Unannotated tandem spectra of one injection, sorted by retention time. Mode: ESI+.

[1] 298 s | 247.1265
227.1208 <100%> 105.0699 <95%> 232.0758 <88%> 135.0524 <86%> 144.0571 <77%> 78.9392 <70%> 235.1392 <65%> 223.0091 <60%> 200.0981 <58%> 213.1746 <56%> 227.0578 <56%> 225.0707 <49%> 245.1413 <30%> 227.2138 <23%> 177.1071 <16%>

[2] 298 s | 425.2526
425.2589 <100%> 200.0516 <57%> 218.9321 <57%> 423.2325 <49%> 391.2260 <47%> 263.1033 <45%> 367.2174 <45%> 407.2603 <45%> 405.2424 <44%> 116.0603 <43%> 367.2643 <43%> 155.0474 <42%> 236.7872 <42%> 247.1679 <42%> 385.1789 <42%> 423.2611 <42%> 121.1036 <40%> 259.0800 <40%>

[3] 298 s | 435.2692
435.2708 <100%> 433.2484 <21%> 433.2748 <16%> 404.6736 <14%> 293.2173 <12%> 99.0464 <12%> 361.2120 <12%> 251.1579 <11%> 246.1239 <11%> 433.3313 <11%> 193.1019 <10%> 335.7025 <10%> 298.1525 <10%> 179.0699 <10%> 215.1057 <10%> 299.1948 <10%> 313.1596 <9%> 95.0835 <9%>

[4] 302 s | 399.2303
399.2363 <100%> 270.2417 <70%> 211.1373 <32%> 101.8650 <31%> 218.1257 <29%> 342.1508 <29%> 145.0621 <28%> 391.1862 <28%> 125.0938 <26%> 227.1298 <26%> 211.1653 <25%> 397.2146 <24%> 111.0801 <24%> 188.9397 <23%> 321.1736 <23%> 209.1254 <22%> 226.2119 <22%> 261.1084 <22%>

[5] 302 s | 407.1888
271.2492 <100%> 404.2817 <79%> 293.1706 <67%> 227.2185 <62%> 300.0903 <54%> 294.1741 <52%> 405.2128 <52%> 189.1066 <47%> 295.1902 <47%> 404.2009 <47%> 405.2204 <46%> 379.6981 <44%> 197.0576 <43%> 125.0648 <42%> 214.1025 <42%> 405.1458 <42%> 147.1189 <41%> 188.0707 <41%>

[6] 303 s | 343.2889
226.2175 <100%> 240.2300 <72%> 163.0741 <46%> 227.0878 <23%> 241.2378 <23%> 105.0352 <22%> 170.8772 <22%> 304.1486 <22%> 181.0570 <22%> 299.0467 <22%> 165.0324 <21%> 260.9768 <21%> 123.1161 <19%> 171.1010 <18%> 163.0965 <18%> 183.0631 <17%> 242.8344 <17%> 300.2630 <17%>

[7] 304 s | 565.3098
563.3519 <100%> 337.1076 <39%> 371.1482 <37%> 505.2413 <29%> 558.7483 <29%> 540.8186 <28%> 217.1862 <27%> 398.0981 <27%> 496.4928 <25%> 162.1025 <24%> 322.1342 <24%> 121.9462 <23%> 508.7908 <23%> 293.1320 <22%> 525.3187 <22%> 279.0641 <22%> 309.1676 <21%> 341.2060 <21%>

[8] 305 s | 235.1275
233.0790 <100%> 235.1293 <69%> 172.9129 <52%> 136.0866 <46%> 184.0909 <46%> 205.1157 <39%> 193.9356 <37%> 232.9472 <33%> 133.0872 <32%> 223.9467 <30%> 84.9599 <27%> 233.1254 <27%> 160.1901 <5%>

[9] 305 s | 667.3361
667.3414 <100%> 665.3817 <81%> 665.7125 <64%> 415.2527 <54%> 415.1189 <50%> 338.1288 <50%> 308.7308 <48%> 485.1041 <48%> 349.2015 <46%> 259.1284 <45%> 415.2209 <44%> 665.4269 <43%> 227.1181 <42%> 304.0831 <42%> 377.1832 <42%> 586.3412 <42%> 333.1950 <40%> 613.3093 <39%>

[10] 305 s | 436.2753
436.2702 <100%> 433.2542 <38%> 414.1867 <36%> 279.1610 <34%> 421.1301 <34%> 316.1929 <34%> 362.7386 <34%> 434.2520 <34%> 286.2590 <32%> 353.0766 <32%> 386.2388 <32%> 434.7543 <31%> 422.1887 <30%> 189.9839 <30%> 283.0855 <30%> 321.7668 <30%> 109.0986 <29%> 134.0511 <29%>

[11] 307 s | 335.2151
335.2190 <100%> 333.1974 <22%> 233.0531 <10%> 271.0692 <10%> 325.1741 <9%> 326.8704 <9%> 333.1587 <9%> 279.2270 <9%> 318.1526 <9%> 333.3180 <9%> 220.9274 <9%> 246.9770 <9%> 223.1339 <8%> 332.4029 <8%> 155.1044 <8%> 178.9181 <8%> 297.1051 <8%> 273.7300 <7%>

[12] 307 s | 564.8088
564.8153 <100%> 562.3289 <63%> 561.3392 <55%> 561.5416 <53%> 334.1689 <52%> 387.2363 <52%> 563.2856 <52%> 311.6995 <50%> 562.2021 <50%> 530.3166 <49%> 283.1252 <47%> 384.2134 <47%> 177.1256 <46%> 342.1257 <46%> 421.2193 <45%> 94.8953 <44%> 554.5406 <44%> 505.3083 <43%>

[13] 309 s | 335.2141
335.2178 <100%> 317.2906 <22%> 333.2025 <19%> 143.8971 <14%> 318.2095 <14%> 202.9150 <12%> 260.7936 <11%> 333.1618 <11%> 225.1543 <11%> 125.0271 <11%> 191.0001 <11%> 291.1963 <10%> 181.0811 <9%> 313.0363 <9%> 181.0570 <9%> 273.0488 <9%> 316.2831 <9%> 301.0982 <8%>

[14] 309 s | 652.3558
335.2196 <100%> 337.0997 <86%> 365.1412 <82%> 547.2390 <67%> 337.1884 <63%> 649.5875 <63%> 336.2132 <62%> 449.2693 <60%> 641.3854 <56%> 273.0291 <55%> 627.4288 <55%> 650.3506 <55%> 393.8680 <54%> 199.1424 <53%> 171.1401 <52%> 124.0520 <51%> 275.0488 <51%> 513.1550 <51%>

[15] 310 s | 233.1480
233.1504 <100%> 130.0710 <20%> 197.1051 <18%> 158.9627 <18%> 231.0489 <17%> 203.1134 <17%> 175.1154 <15%> 105.0331 <15%> 153.1301 <14%> 193.0852 <14%> 231.0882 <14%> 80.9375 <12%> 186.0672 <12%> 158.1182 <8%>

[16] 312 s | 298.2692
280.2614 <100%> 250.2556 <30%> 268.2665 <27%> 131.9802 <24%> 121.0269 <20%> 109.1000 <19%> 199.1474 <19%> 263.2484 <19%> 108.0758 <18%> 257.2503 <18%> 80.8695 <17%> 277.1089 <17%> 255.1479 <15%> 180.1367 <15%> 278.2034 <13%> 239.2312 <12%> 238.1119 <12%> 165.9796 <12%>

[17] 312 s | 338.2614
338.2650 <100%> 336.2227 <27%> 285.1649 <15%> 95.0854 <15%> 185.1316 <15%> 308.1393 <15%> 226.1497 <14%> 290.1475 <14%> 295.1595 <14%> 303.1945 <14%> 133.0984 <13%> 219.2059 <13%> 157.0987 <13%> 291.1145 <13%> 319.1863 <13%> 130.9373 <13%> 321.1665 <13%> 187.1139 <11%>

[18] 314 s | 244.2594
244.2612 <100%> 203.0341 <28%> 133.0641 <23%> 139.0536 <23%> 230.9613 <20%> 226.1769 <19%> 207.1701 <16%> 239.1144 <16%> 196.0727 <15%>

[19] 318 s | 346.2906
346.2943 <100%> 227.1989 <38%> 113.9855 <23%> 172.9755 <21%> 105.0332 <20%> 100.9732 <20%> 226.2216 <20%> 328.1998 <20%> 125.1029 <19%> 144.8202 <19%> 109.1026 <18%> 309.2238 <17%> 142.0670 <15%> 244.1109 <15%> 151.0732 <15%> 158.0308 <15%> 335.2214 <15%> 183.0983 <14%>

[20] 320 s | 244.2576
226.2553 <100%> 125.1317 <80%> 242.2825 <77%> 242.1896 <73%> 204.1273 <66%> 76.0847 <61%> 187.0704 <55%> 239.1112 <55%> 241.8985 <43%> 189.1669 <41%> 230.7616 <39%> 191.9695 <34%> 229.0083 <34%> 224.1310 <20%>

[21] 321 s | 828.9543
298.2726 <100%> 121.0663 <95%> 825.0359 <95%> 796.9288 <87%> 825.9910 <87%> 261.1793 <85%> 419.1996 <84%> 826.5001 <84%> 813.4031 <82%> 817.3019 <82%> 825.9166 <82%> 789.4677 <80%> 357.2470 <78%> 306.6947 <76%> 475.2594 <76%> 827.0095 <76%> 304.2838 <75%> 828.9594 <75%>

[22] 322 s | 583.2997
583.3065 <100%> 227.1304 <12%> 218.1464 <9%> 273.1013 <9%> 560.3912 <9%> 411.2272 <8%> 427.4101 <8%> 435.8830 <8%> 549.4154 <8%> 179.1125 <8%> 559.7271 <8%> 566.3038 <8%> 79.0365 <8%> 307.2003 <8%> 581.3183 <8%> 143.0840 <7%> 201.1101 <7%> 538.3218 <7%>

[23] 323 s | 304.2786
268.2569 <100%> 296.2959 <83%> 247.1458 <71%> 211.1682 <69%> 253.0475 <66%> 275.1543 <61%> 282.1647 <61%> 251.2303 <57%> 256.2550 <56%> 286.2752 <56%> 285.1466 <50%> 249.1839 <49%> 209.1283 <44%> 269.2742 <44%> 121.1057 <43%> 177.1334 <41%> 187.1084 <41%> 251.2555 <39%>

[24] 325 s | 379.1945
379.1964 <100%> 171.1375 <38%> 377.2201 <33%> 306.1582 <31%> 372.6917 <31%> 368.6987 <28%> 349.1948 <27%> 321.1988 <25%> 106.0720 <23%> 363.2575 <23%> 143.1055 <22%> 109.0963 <22%> 310.2113 <21%> 376.3240 <21%> 201.1581 <20%> 245.1474 <20%> 187.1575 <19%> 260.1254 <19%>

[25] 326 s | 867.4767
748.9917 <100%> 691.2859 <92%> 160.0539 <85%> 305.9251 <78%> 226.9469 <77%> 237.9587 <77%> 591.3154 <77%> 723.3842 <77%> 227.1055 <75%> 233.0685 <75%> 177.0542 <73%> 237.8666 <73%> 305.1910 <73%> 379.1443 <72%> 423.1008 <72%> 661.1390 <72%> 407.1078 <68%> 558.9556 <67%>

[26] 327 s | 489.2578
487.2785 <100%> 486.2677 <86%> 487.2274 <83%> 346.1986 <68%> 437.5346 <68%> 478.7722 <66%> 424.2150 <65%> 486.7867 <65%> 349.1847 <63%> 469.7953 <60%> 481.0482 <56%> 109.0631 <55%> 123.0322 <55%> 394.4332 <55%> 133.1100 <53%> 474.4227 <51%> 303.1463 <50%> 393.2364 <50%>

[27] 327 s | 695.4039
692.3796 <100%> 581.1901 <83%> 227.0488 <80%> 658.3781 <80%> 189.0795 <77%> 330.3017 <77%> 626.7313 <77%> 497.3182 <75%> 507.2477 <75%> 364.2371 <72%> 418.7029 <72%> 315.0469 <70%> 459.2639 <69%> 474.2059 <67%> 661.2872 <67%> 349.1676 <66%> 379.2449 <64%> 508.9795 <64%>

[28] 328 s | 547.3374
511.2734 <100%> 513.3490 <55%> 511.7947 <54%> 279.1606 <53%> 443.1899 <53%> 287.9888 <50%> 330.2872 <50%> 209.1142 <50%> 359.2477 <50%> 299.1294 <48%> 286.8988 <47%> 405.2345 <47%> 426.2713 <46%> 434.0568 <46%> 482.9579 <44%> 268.8749 <42%> 451.2207 <42%> 527.3220 <42%>

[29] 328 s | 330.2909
294.2798 <100%> 312.2904 <39%> 297.6752 <26%> 108.0739 <25%> 239.0408 <25%> 264.2768 <24%> 153.0958 <24%> 251.2402 <24%> 281.3333 <24%> 293.2175 <23%> 105.0312 <21%> 276.2619 <21%> 247.7630 <19%> 256.1317 <19%> 295.2812 <19%> 102.0541 <18%> 177.0251 <18%> 165.0479 <17%>

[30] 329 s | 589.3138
401.2185 <100%> 125.0918 <84%> 227.1263 <83%> 402.2278 <71%> 571.2993 <66%> 556.8262 <59%> 229.1201 <57%> 137.0598 <53%> 491.6621 <53%> 203.1108 <52%> 213.1159 <51%> 256.9765 <51%> 273.0260 <51%> 457.0063 <50%> 383.2104 <47%> 404.9062 <47%> 525.3237 <47%> 571.3669 <47%>

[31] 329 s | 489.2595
487.2852 <100%> 353.0465 <95%> 406.2811 <90%> 135.1178 <83%> 143.1128 <83%> 209.0912 <83%> 480.7954 <83%> 117.0704 <81%> 166.9506 <81%> 487.1005 <78%> 356.2813 <76%> 433.1909 <76%> 165.8928 <75%> 486.2004 <75%> 241.1255 <73%> 306.0749 <73%> 361.2237 <73%> 249.1403 <71%>

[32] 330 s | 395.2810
342.1447 <100%> 81.9922 <96%> 293.1597 <91%> 359.1953 <91%> 393.2291 <89%> 177.0702 <84%> 352.8859 <84%> 375.2558 <82%> 312.3575 <78%> 391.8606 <76%> 393.2581 <73%> 265.1415 <69%> 329.2178 <69%> 307.2358 <67%> 355.1441 <58%> 393.1980 <58%> 269.2931 <53%> 376.2512 <40%>

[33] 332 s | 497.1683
227.0610 <100%> 357.2250 <92%> 149.0691 <86%> 373.6843 <79%> 329.1960 <73%> 476.2761 <68%> 227.1300 <66%> 357.6616 <66%> 375.2519 <63%> 422.2295 <63%> 291.0743 <61%> 379.2181 <58%> 291.1525 <56%> 313.1635 <56%> 235.1364 <50%> 289.1792 <50%> 477.2278 <50%> 362.2421 <47%>

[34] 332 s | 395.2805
191.1104 <100%> 393.2247 <79%> 376.2632 <74%> 283.1859 <70%> 335.1925 <70%> 254.2463 <69%> 370.6854 <67%> 393.6592 <67%> 223.1640 <66%> 333.2095 <66%> 376.2528 <64%> 167.9320 <62%> 295.1909 <62%> 377.1048 <62%> 145.1007 <61%> 225.1098 <59%> 282.1552 <59%> 349.1605 <59%>

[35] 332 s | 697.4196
697.4213 <100%> 109.0674 <40%> 371.1875 <30%> 637.8827 <28%> 667.1459 <27%> 694.3456 <27%> 559.2619 <25%> 695.1539 <24%> 207.1359 <24%> 547.7334 <23%> 228.2653 <23%> 300.3047 <23%> 695.7838 <23%> 636.8375 <22%> 347.2032 <22%> 667.3412 <22%> 695.4308 <22%> 335.1452 <21%>

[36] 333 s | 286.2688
268.2630 <100%> 269.2688 <15%> 225.1456 <9%> 250.2577 <8%> 199.9857 <7%> 253.1778 <7%> 91.0611 <7%> 268.1902 <7%> 253.2000 <6%> 270.2541 <6%> 169.1205 <6%> 220.0233 <6%> 238.2528 <6%> 113.9070 <5%> 122.1024 <5%> 269.1395 <5%> 270.2803 <5%> 137.0216 <5%>

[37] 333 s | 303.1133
218.8852 <100%> 283.1691 <94%> 169.0998 <92%> 245.0262 <86%> 262.1424 <82%> 268.2847 <76%> 156.0626 <70%> 257.1042 <66%> 101.0672 <64%> 301.1399 <60%> 112.8664 <54%>

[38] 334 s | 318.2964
300.2906 <100%> 116.8745 <52%> 149.0592 <45%> 270.2736 <44%> 261.1409 <40%> 316.3377 <38%> 285.1518 <37%> 177.0833 <35%> 283.2794 <34%> 301.2994 <34%> 314.3090 <33%> 271.2791 <30%> 291.1590 <30%> 193.1573 <29%> 240.9153 <25%> 265.2547 <25%> 304.3570 <24%> 254.2810 <21%>

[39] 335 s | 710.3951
707.4056 <100%> 677.3995 <57%> 437.1960 <51%> 448.3208 <51%> 396.3171 <50%> 394.3147 <46%> 510.2286 <46%> 622.7961 <45%> 667.3613 <45%> 326.1262 <44%> 501.3121 <44%> 108.0553 <43%> 377.2011 <43%> 367.1565 <42%> 687.8102 <42%> 520.9304 <41%> 307.2354 <40%> 319.1121 <40%>

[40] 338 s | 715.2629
177.0547 <100%> 145.0280 <73%> 711.4189 <32%> 137.0579 <28%> 149.0655 <23%> 522.2052 <22%> 178.0628 <22%> 327.1680 <21%> 327.1778 <21%> 343.1978 <20%> 523.2176 <20%> 142.0668 <20%> 318.3017 <19%> 117.0337 <18%> 328.1644 <18%> 393.2756 <18%> 303.2155 <18%> 679.1666 <18%>

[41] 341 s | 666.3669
664.3934 <100%> 663.8981 <79%> 199.1724 <62%> 345.2954 <34%> 541.6891 <34%> 552.6207 <33%> 323.2210 <32%> 664.8439 <32%> 655.8778 <31%> 433.7831 <30%> 570.0018 <30%> 598.6690 <30%> 445.2495 <29%> 585.7043 <29%> 133.0859 <28%> 351.2123 <28%> 643.3692 <28%> 663.3557 <27%>

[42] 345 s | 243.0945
243.0973 <100%> 231.1097 <19%> 161.1385 <17%> 227.1976 <16%> 171.1115 <16%> 108.0905 <15%> 157.0141 <14%> 127.1078 <14%> 221.9731 <13%> 228.1990 <12%> 206.1973 <12%> 205.0272 <11%> 241.1162 <10%> 225.1962 <9%> 211.8256 <7%> 217.1512 <5%> 189.1589 <4%>

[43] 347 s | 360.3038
326.7448 <100%> 284.3223 <93%> 270.1330 <85%> 249.2156 <82%> 250.0899 <82%> 253.0162 <80%> 114.0897 <78%> 308.2621 <78%> 358.2018 <78%> 260.8452 <75%> 322.2344 <75%> 154.1071 <72%> 343.1760 <70%> 338.1102 <65%> 354.2142 <65%> 132.1004 <62%> 289.9106 <62%> 343.2386 <58%>

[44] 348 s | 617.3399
300.2883 <100%> 337.1016 <86%> 282.2767 <69%> 581.3296 <63%> 569.1606 <63%> 599.3496 <63%> 615.3463 <63%> 429.2374 <62%> 199.1727 <51%> 93.0680 <46%> 569.3173 <45%> 429.3503 <44%> 338.1208 <43%> 532.2983 <43%> 434.7907 <42%> 564.3397 <42%> 430.2536 <41%> 613.6648 <41%>

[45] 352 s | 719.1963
337.1039 <100%> 338.1086 <41%> 716.4108 <11%> 405.0888 <8%> 237.0965 <7%> 697.3638 <7%> 413.2062 <7%> 461.7238 <7%> 519.3322 <7%> 715.3998 <7%> 716.4620 <7%> 716.7177 <7%> 185.0965 <6%> 122.1044 <6%> 401.0898 <6%> 227.1986 <6%> 238.1089 <6%> 405.2382 <6%>

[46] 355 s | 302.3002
284.2946 <100%> 302.3042 <61%> 285.2944 <26%> 254.2822 <21%> 240.2652 <11%> 266.2808 <11%> 250.2643 <11%> 97.1028 <9%> 165.8950 <9%> 282.2727 <9%> 199.0042 <9%> 172.1334 <8%> 252.2850 <8%> 139.0088 <8%> 226.1138 <7%> 125.1316 <7%> 300.3144 <7%> 81.9668 <7%>

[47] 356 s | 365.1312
365.1366 <100%> 318.1879 <18%> 359.1530 <16%> 305.1065 <16%> 136.9200 <14%> 235.0993 <13%> 185.1072 <13%> 327.2481 <13%> 325.1190 <13%> 297.1324 <12%> 323.1349 <12%> 159.1133 <11%> 183.1411 <11%> 88.0996 <10%> 216.8869 <10%> 345.2878 <10%> 363.2428 <10%> 86.0474 <10%>

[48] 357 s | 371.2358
371.2401 <100%> 245.1381 <29%> 171.1010 <19%> 369.2603 <19%> 146.0828 <18%> 217.0513 <17%> 127.1077 <16%> 255.2295 <15%> 321.1953 <15%> 353.1695 <15%> 205.0868 <15%> 360.2290 <15%> 356.2171 <15%> 199.1419 <14%> 227.1202 <14%> 244.1667 <13%> 331.1522 <11%> 351.3092 <10%>

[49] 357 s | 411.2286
308.1570 <100%> 373.1453 <87%> 177.0196 <82%> 284.1468 <79%> 212.1819 <78%> 261.1086 <75%> 343.1277 <73%> 409.3072 <72%> 325.1526 <69%> 391.2928 <69%> 395.2873 <66%> 123.0807 <64%> 268.8421 <61%> 394.2038 <60%> 199.0970 <58%> 337.0969 <58%> 224.1817 <57%> 349.1935 <55%>

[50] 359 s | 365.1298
205.1212 <100%> 254.7796 <96%> 277.8255 <93%> 363.2389 <91%> 199.0635 <89%> 319.2437 <78%> 363.2996 <76%> 193.1186 <72%> 305.1076 <68%> 319.2117 <67%> 181.8400 <65%> 249.1434 <59%> 323.1247 <59%> 348.2534 <59%> 191.1846 <56%> 133.0986 <54%> 178.9689 <54%> 362.8748 <54%>

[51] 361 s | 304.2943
212.2348 <100%> 115.0527 <81%> 117.8534 <76%> 92.0522 <69%> 91.0553 <64%> 248.2425 <63%> 118.9971 <60%> 241.8864 <60%> 199.1674 <58%> 284.2981 <57%> 117.1565 <54%> 284.3195 <53%> 146.0660 <51%> 284.3086 <44%> 283.0484 <43%> 208.0736 <33%> 92.0743 <22%> 206.9411 <21%>

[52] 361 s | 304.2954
212.2350 <100%> 284.2975 <67%> 199.1644 <52%> 105.0638 <40%> 139.1216 <36%> 175.0733 <34%> 203.2298 <34%> 225.0587 <34%> 269.2045 <34%> 276.0797 <34%> 91.0306 <30%> 157.0763 <30%> 110.9984 <29%> 283.0180 <28%> 302.3151 <28%> 285.2986 <28%> 237.9309 <26%> 260.0837 <25%>

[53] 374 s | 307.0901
163.0770 <100%> 236.9924 <67%> 174.0320 <60%> 219.1353 <60%> 263.2195 <60%> 167.8982 <56%> 105.0350 <55%> 291.1992 <55%> 180.0861 <54%> 249.1746 <50%> 200.1206 <45%> 305.1536 <45%> 259.9168 <44%> 292.2059 <44%> 192.0744 <43%> 163.0948 <41%> 205.1097 <40%> 210.0881 <40%>

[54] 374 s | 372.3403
336.3266 <100%> 354.3339 <74%> 337.3332 <62%> 372.3446 <52%> 195.1346 <38%> 306.3177 <32%> 107.0685 <31%> 270.2637 <31%> 271.2855 <29%> 366.7788 <28%> 160.9136 <28%> 256.2334 <28%> 324.2274 <28%> 136.1213 <27%> 282.2786 <26%> 313.1525 <26%> 316.3093 <26%> 355.3369 <26%>

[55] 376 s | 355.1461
355.1514 <100%> 313.1812 <25%> 314.1830 <17%> 331.2968 <12%> 331.1960 <11%> 347.0208 <10%> 249.1712 <10%> 270.2176 <9%> 171.0098 <8%> 260.3082 <8%> 299.2083 <8%> 115.1400 <8%> 202.1472 <8%> 205.1095 <8%> 353.2784 <8%> 269.2435 <8%> 279.1869 <8%> 195.1316 <8%>

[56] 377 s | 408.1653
360.2023 <100%> 405.3301 <79%> 145.1148 <70%> 195.0983 <67%> 243.1599 <64%> 285.2254 <64%> 242.1399 <63%> 341.2094 <63%> 305.1106 <61%> 406.2242 <61%> 369.2222 <60%> 230.0546 <58%> 227.0995 <57%> 155.1117 <55%> 163.0743 <55%> 201.0394 <55%> 271.1312 <55%> 239.1326 <54%>

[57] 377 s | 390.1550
388.3420 <100%> 283.2632 <45%> 287.1952 <19%> 132.1029 <19%> 388.2368 <17%> 367.1409 <15%> 284.2663 <14%> 386.1440 <13%> 202.9687 <12%> 376.1808 <12%> 223.1397 <12%> 225.1510 <11%> 317.9004 <11%> 241.2302 <11%> 380.2258 <11%> 149.0226 <10%> 210.9571 <10%> 226.1527 <10%>

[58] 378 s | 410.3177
185.0928 <100%> 121.1014 <62%> 274.9168 <54%> 371.1620 <54%> 132.1038 <43%> 366.2035 <43%> 322.2628 <42%> 389.1854 <42%> 257.7330 <41%> 157.8481 <39%> 309.9486 <38%> 211.1279 <35%> 265.1574 <35%> 385.1633 <35%> 400.3291 <35%> 114.0918 <32%> 400.7115 <32%> 268.0595 <31%>

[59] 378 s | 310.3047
310.3085 <100%> 281.2930 <14%> 145.9097 <12%> 292.2887 <12%> 293.2891 <11%> 293.2173 <11%> 308.1501 <10%> 107.0479 <10%> 280.2957 <10%> 91.0553 <10%> 235.0233 <10%> 292.1039 <9%> 298.0082 <9%> 137.0960 <9%> 127.1458 <9%> 223.9523 <9%> 291.2608 <9%> 267.0991 <8%>

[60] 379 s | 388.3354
283.2612 <100%> 284.2711 <55%> 132.1015 <49%> 349.1346 <38%> 328.1708 <37%> 201.8334 <35%> 302.6855 <35%> 352.1865 <35%> 115.8653 <33%> 254.2459 <33%> 328.7769 <32%> 133.0985 <31%> 241.1562 <30%> 241.1995 <30%> 175.1102 <30%> 256.7625 <30%> 227.0547 <28%> 339.1832 <27%>

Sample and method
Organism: Homo sapiens
Acquired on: maXis
Extract: ethanol-water (1:1)
Material: skin swab
Method: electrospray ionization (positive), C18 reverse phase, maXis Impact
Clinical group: healthy
Study: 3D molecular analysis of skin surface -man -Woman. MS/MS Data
